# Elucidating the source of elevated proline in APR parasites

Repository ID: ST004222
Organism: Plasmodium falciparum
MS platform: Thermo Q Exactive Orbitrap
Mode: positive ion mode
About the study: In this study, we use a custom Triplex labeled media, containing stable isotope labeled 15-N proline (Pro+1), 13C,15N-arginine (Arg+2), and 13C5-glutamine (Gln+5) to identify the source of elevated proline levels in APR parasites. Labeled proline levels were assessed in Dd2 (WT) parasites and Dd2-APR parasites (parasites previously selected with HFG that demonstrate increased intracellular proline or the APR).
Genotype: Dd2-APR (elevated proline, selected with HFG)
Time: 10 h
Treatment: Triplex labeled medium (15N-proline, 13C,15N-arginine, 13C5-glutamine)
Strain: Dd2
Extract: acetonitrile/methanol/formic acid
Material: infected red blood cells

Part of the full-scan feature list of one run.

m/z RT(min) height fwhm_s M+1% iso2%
163.965 0.38 1.4e5 1 - -
88.051 0.38 1.4e5 2 - -
142.992 0.38 1.3e5 3 - -
94.065 0.38 1.3e5 6 - -
226.054 0.38 1.3e5 11 - -
146.981 0.38 7.1e5 3 4 -
123.965 0.38 1.7e5 2 - -
105.954 0.38 1.2e5 2 - -
225.069 0.40 3.0e5 9 13 -
124.040 0.40 2.5e5 14 - -
214.173 0.40 1.7e5 3 - -
138.996 0.40 5.3e5 3 - -
186.981 0.40 3.7e5 3 - -
141.984 0.40 3.1e5 3 - -
98.512 0.40 2.7e5 3 - -
174.954 0.41 1.6e5 3 - -
154.990 0.41 1.2e5 3 - -
180.990 0.41 1.2e5 3 - -
185.038 0.42 3.8e5 12 - -
198.259 0.43 1.2e5 3 - -
138.092 0.44 1.3e5 62 - -
123.092 0.44 3.8e5 10 - -
100.087 0.44 1.3e5 4 - -
100.065 0.45 1.2e5 1 - -
85.076 0.46 6.1e5 1 - -
110.071 0.46 2.1e5 1 - -
81.045 0.46 1.5e5 1 - -
97.076 0.46 1.3e5 2 - -
100.049 0.47 1.6e5 1 - -
138.996 0.49 5.8e5 2 - -
74.096 0.49 4.1e5 17 - -
114.092 0.49 2.0e5 11 - -
227.085 0.51 1.5e5 20 - -
171.149 0.52 6.8e5 377 - -
141.984 0.52 3.1e5 3 - -
143.959 0.52 2.0e5 13 - -
97.969 0.52 1.5e5 4 - -
183.989 0.52 1.3e5 4 - -
100.049 0.53 1.5e5 1 - -
100.049 0.56 1.4e5 2 - -
